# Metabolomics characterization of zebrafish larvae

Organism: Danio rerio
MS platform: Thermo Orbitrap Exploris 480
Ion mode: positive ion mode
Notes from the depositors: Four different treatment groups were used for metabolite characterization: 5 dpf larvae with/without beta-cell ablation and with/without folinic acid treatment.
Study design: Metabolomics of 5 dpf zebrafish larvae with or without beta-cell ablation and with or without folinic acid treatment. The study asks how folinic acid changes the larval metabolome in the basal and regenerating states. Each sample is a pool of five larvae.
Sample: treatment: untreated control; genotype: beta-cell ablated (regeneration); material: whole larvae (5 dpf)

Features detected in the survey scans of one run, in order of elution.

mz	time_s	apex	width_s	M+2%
804.680	143	1.7e5	16	-
240.196	143	1.6e5	7	-
221.154	143	1.6e5	12	-
759.629	143	1.6e5	9	-
87.625	143	1.5e5	27	-
244.154	143	1.5e5	11	-
276.232	143	1.5e5	7	-
265.143	143	1.3e5	9	-
165.127	143	1.2e5	15	-
350.305	143	1.2e5	8	-
814.559	143	1.2e5	14	-
338.163	143	1.1e5	7	-
764.550	143	1.1e5	16	-
163.112	143	1.1e5	11	-
758.626	143	1.1e5	12	-
308.222	143	1.1e5	7	-
251.128	143	1.1e5	16	-
281.138	143	1.0e5	10	-
773.645	143	9.9e4	17	-
284.259	143	9.7e4	6	-
318.240	143	9.6e4	8	-
803.677	143	9.4e4	14	-
695.503	143	9.1e4	5	-
215.164	143	8.6e4	5	-
163.148	143	7.5e4	5	-
173.132	143	7.4e4	6	-
374.217	143	7.4e4	12	-
183.174	143	7.4e4	5	-
239.164	143	4.1e5	9	-
312.253	143	4.0e5	8	-
227.128	143	2.9e5	9	-
212.165	143	2.9e5	8	-
254.175	143	2.8e5	5	-
738.506	143	2.6e5	12	-
179.143	143	2.6e5	8	-
324.290	143	2.6e5	7	-
197.154	143	2.3e5	7	-
655.336	143	2.2e5	8	-
352.306	143	2.2e5	7	-
269.211	143	2.2e5	16	-
301.118	143	2.2e5	6	-
522.249	143	2.0e5	6	-
293.196	143	2.0e5	4	-
223.064	143	2.0e5	10	-
255.123	143	1.9e5	9	-
266.197	143	1.8e5	5	-
193.122	143	1.7e5	12	-
161.132	143	1.7e5	9	-
230.175	143	1.6e5	7	-
257.175	143	1.6e5	11	-
590.390	143	1.5e5	5	-
480.157	143	1.5e5	7	-
153.091	143	1.5e5	11	-
207.138	143	1.5e5	12	-
310.222	143	1.5e5	5	-
295.154	143	1.5e5	5	-
400.233	143	1.4e5	5	-
463.131	143	1.4e5	6	-
343.332	143	1.3e5	5	-
335.279	143	1.3e5	6	-
251.237	143	1.3e5	8	-
510.249	143	1.2e5	7	-
368.316	143	1.2e5	7	-
299.258	143	1.2e5	8	-
98.060	143	1.2e5	4	-
177.127	143	1.2e5	16	-
386.253	143	1.1e5	5	-
370.295	143	1.1e5	14	-
262.165	143	1.1e5	5	-
370.332	143	1.0e5	7	-
338.290	143	9.4e4	5	-
351.216	143	9.3e4	15	-
195.102	143	9.3e4	18	-
191.143	143	9.0e4	3	-
256.191	143	8.7e4	8	-
121.101	143	8.7e4	4	-
612.629	143	8.5e4	5	-
233.154	143	8.3e4	10	-
868.513	143	8.0e4	3	-
149.132	143	7.2e4	9	-
181.086	143	7.2e4	3	-
620.437	144	6.8e5	8	-
291.253	144	2.5e5	7	-
440.358	144	2.3e5	7	-
396.332	144	2.0e5	7	-
183.138	144	1.6e5	9	-
260.149	144	1.5e5	7	-
382.280	144	1.3e5	9	-
95.086	144	1.1e5	13	-
320.207	144	1.1e5	6	-
156.138	144	1.1e5	7	-
420.278	144	1.0e5	4	-
339.301	144	1.0e5	7	-
227.201	144	1.0e5	8	-
638.309	144	9.4e4	6	-
219.138	144	9.0e4	14	-
173.165	144	8.9e4	5	-
335.102	144	8.7e4	5	-
300.110	144	8.6e4	3	-
350.290	144	7.5e4	4	-
143.107	144	7.4e4	4	-
269.138	145	2.8e5	7	-
216.159	145	2.1e5	6	-
286.165	145	1.9e5	7	-
243.159	145	1.6e5	7	-
179.064	145	1.6e5	14	-
308.153	145	1.6e5	7	-
322.295	145	1.6e5	9	-
409.133	145	1.3e5	5	-
500.379	145	1.3e5	5	-
260.186	145	1.3e5	11	-
332.207	145	1.1e5	9	-
366.194	145	1.0e5	11	-
428.231	145	9.1e4	6	-
422.130	145	8.4e4	3	-
343.129	145	8.3e4	4	-
304.212	145	8.3e4	9	-
220.097	146	7.6e4	5	-
278.142	146	2.9e5	5	-
484.384	146	2.2e5	8	-
430.280	146	1.6e5	4	-
244.227	146	1.2e5	5	-
202.107	146	8.1e4	3	-
336.148	146	8.0e4	5	-
326.305	146	7.5e4	6	-
654.332	147	5.7e5	8	-
254.248	147	5.5e5	8	-
664.463	147	5.4e5	9	-
272.149	147	3.9e5	9	-
292.158	147	3.9e5	5	-
708.489	147	3.8e5	8	-
446.095	147	3.4e5	6	-
324.238	147	3.0e5	5	-
637.306	147	2.7e5	7	-
316.212	147	2.6e5	11	-
213.112	147	2.5e5	5	-
752.515	147	2.5e5	7	-
621.441	147	2.3e5	9	-
528.411	147	2.3e5	8	-
572.437	147	2.1e5	7	-
832.512	147	2.1e5	8	-
336.326	147	2.0e5	20	-
288.181	147	1.7e5	8	-
198.149	147	1.5e5	9	-
356.073	147	1.4e5	4	-
242.175	147	1.4e5	12	-
305.269	147	1.1e5	5	-
790.560	147	9.9e4	10	-
634.416	147	8.6e4	3	-
213.148	147	8.2e4	9	-
240.159	147	7.5e4	5	-
230.211	148	7.0e5	5	-
359.236	148	4.3e5	7	-
442.337	148	2.7e5	5	-
318.191	148	1.5e5	18	-
263.164	148	1.5e5	17	-
796.543	148	1.4e5	6	-
290.196	148	1.3e5	12	-
169.122	148	1.2e5	11	-
231.123	148	1.2e5	5	-
170.118	148	1.2e5	8	-
285.170	148	9.9e4	14	-
212.201	148	9.7e4	16	-
202.144	148	3.1e5	5	-
208.170	148	2.2e5	6	-
616.463	148	1.7e5	9	-
180.102	148	1.6e5	5	-
197.117	148	1.5e5	17	-
317.113	148	1.4e5	5	-
660.490	148	1.3e5	7	-
310.168	148	1.2e5	7	-
620.365	148	1.2e5	4	-
464.283	148	9.9e4	5	-
151.112	148	9.2e4	16	-
187.132	148	8.9e4	4	-
791.564	148	8.2e4	5	-
293.150	149	2.7e5	5	-
517.331	149	2.4e5	5	-
335.294	149	2.3e5	7	-
193.101	149	2.3e5	4	-
313.085	149	2.2e5	5	-
474.306	149	1.9e5	6	-
169.134	149	1.6e5	5	-
264.196	149	1.4e5	7	-
285.253	149	9.8e4	5	-
782.496	150	3.8e5	5	-
257.995	150	2.2e5	17	-
272.222	150	2.2e5	5	-
185.038	150	2.2e5	4	-
97.065	150	1.9e5	12	-
830.495	150	1.2e5	4	-
540.259	150	1.1e5	5	-
822.594	150	1.0e5	12	-
115.075	150	9.8e4	12	-
228.159	150	8.8e4	18	-
704.516	150	8.4e4	5	-
720.525	150	7.3e4	10	-
898.544	150	6.0e5	4	-
343.259	150	4.9e5	5	-
198.185	150	4.5e5	5	-
77.039	150	4.0e5	5	-
303.073	150	3.6e5	5	-
367.269	150	3.4e5	5	-
290.160	150	3.4e5	5	-
274.111	150	3.3e5	5	-
336.311	150	3.3e5	6	-
791.675	150	2.8e5	8	-
424.363	150	2.7e5	8	-
285.080	150	2.6e5	3	-
168.035	150	2.5e5	7	-
468.390	150	2.4e5	6	-
169.086	150	2.3e5	7	-
181.159	150	2.2e5	4	-
249.170	150	2.2e5	7	-
599.625	150	2.2e5	9	-
319.068	150	2.2e5	4	-
621.488	150	2.1e5	5	-
380.337	150	2.1e5	6	-
561.536	150	2.0e5	5	-
89.835	150	2.0e5	6	-
304.081	150	1.9e5	5	-
790.672	150	1.8e5	7	-
792.517	150	1.8e5	5	-
201.015	150	1.8e5	4	-
290.142	150	1.8e5	12	-
357.221	150	1.7e5	6	-
268.264	150	1.7e5	5	-
598.621	150	1.7e5	5	-
319.284	150	1.6e5	6	-
163.148	150	1.6e5	6	-
229.143	150	1.6e5	7	-
840.570	150	1.5e5	8	-
647.503	150	1.4e5	4	-
223.133	150	1.4e5	18	-
888.649	150	1.4e5	13	-
199.169	150	1.3e5	5	-
278.160	150	1.3e5	5	-
663.454	150	1.2e5	40	-
389.251	150	1.2e5	3	-
152.041	150	1.2e5	5	-
301.164	150	1.2e5	5	-
832.586	150	1.1e5	5	-
207.159	150	1.0e5	5	-
363.310	150	1.0e5	5	-
340.233	150	1.0e5	5	-
579.318	150	1.0e5	5	-
119.060	150	9.9e4	7	-
388.298	150	9.2e4	5	-
358.223	150	8.8e4	8	-
296.152	150	8.8e4	12	-
390.313	150	8.8e4	6	-
252.109	150	8.7e4	16	-
409.245	150	8.7e4	4	-
852.604	150	8.4e4	9	-
700.572	150	8.3e4	3	-
93.057	150	7.7e4	5	-
866.621	150	7.7e4	18	-
137.096	150	7.6e4	3	-
524.228	150	7.3e4	4	-
371.004	150	7.2e4	8	-
151.033	151	4.5e5	7	-
109.101	151	2.3e5	5	-
556.442	151	2.2e5	7	-
512.416	151	2.1e5	6	-
336.202	151	1.9e5	5	-
860.540	151	1.6e5	13	-
366.003	151	1.4e5	5	-
274.201	151	1.4e5	14	-
331.129	151	1.3e5	4	-
778.568	151	1.3e5	8	-
188.128	151	1.1e5	7	-
346.223	151	9.3e4	19	-
292.285	151	7.9e4	5	-
155.106	152	3.3e5	7	-
518.333	152	2.5e5	6	-
251.139	152	2.1e5	5	-
241.144	152	1.8e5	21	-
600.468	152	1.6e5	6	-
863.636	152	1.3e5	10	-
173.117	152	1.2e5	9	-
438.379	152	1.1e5	9	-
390.249	152	8.5e4	4	-
304.212	152	8.0e4	11	-
806.570	152	5.7e5	6	-
455.051	152	2.3e5	5	-
350.327	152	1.4e5	12	-
784.584	152	7.9e4	5	-
526.432	152	7.7e4	8	-
358.089	153	5.6e5	5	-
644.495	153	1.3e5	9	-
100.063	153	1.2e5	7	-
276.126	153	8.7e4	5	-
269.086	154	6.8e5	7	-
326.254	154	6.4e5	5	-
857.517	154	5.4e5	7	-
822.528	154	5.2e5	11	-
255.997	154	4.7e5	18	-
649.520	154	3.7e5	9	-
113.096	154	2.6e5	5	-
786.601	154	2.6e5	7	-
774.601	154	2.2e5	19	-
183.101	154	2.1e5	11	-
780.554	154	1.2e5	5	-
135.055	154	1.1e5	4	-
210.103	154	1.1e5	5	-
247.154	154	1.1e5	5	-
792.556	154	9.5e4	5	-
294.137	154	8.6e4	7	-
482.405	154	8.1e4	7	-
614.484	154	8.0e4	8	-
202.180	154	2.2e5	5	-
258.206	154	1.4e5	4	-
228.079	154	8.7e4	6	-
784.511	154	7.7e4	8	-
340.129	154	7.4e4	5	-
240.196	155	2.3e5	5	-
345.220	155	2.1e5	9	-
256.264	156	5.9e5	11	-
888.560	156	3.7e5	9	-
758.569	156	2.5e5	8	-
325.249	156	1.5e5	5	-
611.504	156	1.4e5	9	-
562.359	156	1.3e5	5	-
182.154	156	1.2e5	4	-
242.211	156	1.1e5	5	-
131.904	156	9.3e4	17	-
370.280	156	8.9e4	7	-
82.053	156	4.3e5	24	-
188.082	156	4.2e5	6	-
859.531	156	1.9e5	12	-
537.536	156	1.4e5	9	-
92.950	156	7.8e4	5	-
414.306	156	7.8e4	5	-
747.573	156	7.6e4	16	-
137.071	157	5.7e5	5	-
158.117	157	5.0e5	9	-
566.336	157	4.7e5	5	-
732.552	157	1.5e5	9	-
271.101	157	9.7e4	4	-
748.586	157	9.2e4	13	-
848.542	157	7.5e4	12	-
224.038	158	2.6e5	5	-
266.106	158	2.0e5	5	-
581.240	158	1.6e5	5	-
446.095	158	1.5e5	5	-
582.245	158	1.4e5	4	-
247.242	158	9.3e4	7	-
876.559	158	7.0e5	11	-
354.337	158	5.8e5	9	-
811.530	158	3.4e5	15	-
599.503	158	3.3e5	9	-
265.253	158	2.9e5	7	-
554.176	158	2.0e5	12	33
87.625	158	2.0e5	9	-
211.133	158	1.9e5	26	-
371.101	158	1.7e5	9	-
100.287	158	1.6e5	5	-
764.607	158	1.5e5	16	-
343.205	158	1.4e5	9	-
720.554	158	1.2e5	4	-
315.228	158	9.5e4	4	-
276.181	158	9.5e4	14	-
256.191	158	8.0e4	7	-
744.995	158	7.8e4	5	-
272.132	159	5.7e5	14	-
346.259	159	1.1e5	9	-
706.540	159	1.0e5	5	-
750.538	159	1.0e5	28	-
100.398	159	8.8e4	9	-
312.238	159	8.0e4	5	-
243.207	159	7.9e4	4	-
169.076	159	7.9e4	7	-
637.519	159	7.8e4	8	-
523.372	159	7.8e4	5	-
387.079	160	4.7e5	5	-
85.076	160	3.6e5	5	-
83.060	160	1.5e5	5	-
270.206	160	1.1e5	5	-
311.233	160	9.5e4	5	-
273.169	160	8.8e4	6	-
766.505	160	8.4e4	7	-
474.075	160	8.3e4	3	-
330.137	160	7.5e4	6	-
193.159	160	3.4e5	5	-
211.169	160	3.1e5	5	-
188.165	160	2.7e5	4	-
295.212	160	1.5e5	5	-
298.186	160	1.5e5	4	-
811.034	160	1.5e5	5	-
531.690	160	1.4e5	6	-
156.077	160	1.2e5	8	-
336.253	160	1.1e5	5	-
517.015	160	1.0e5	5	-
861.547	160	1.0e5	9	-
760.514	160	9.9e4	10	-
237.133	160	9.8e4	4	-
554.239	160	9.6e4	4	-
229.180	160	9.1e4	3	-
239.149	160	7.9e4	5	-
82.052	161	5.5e5	14	-
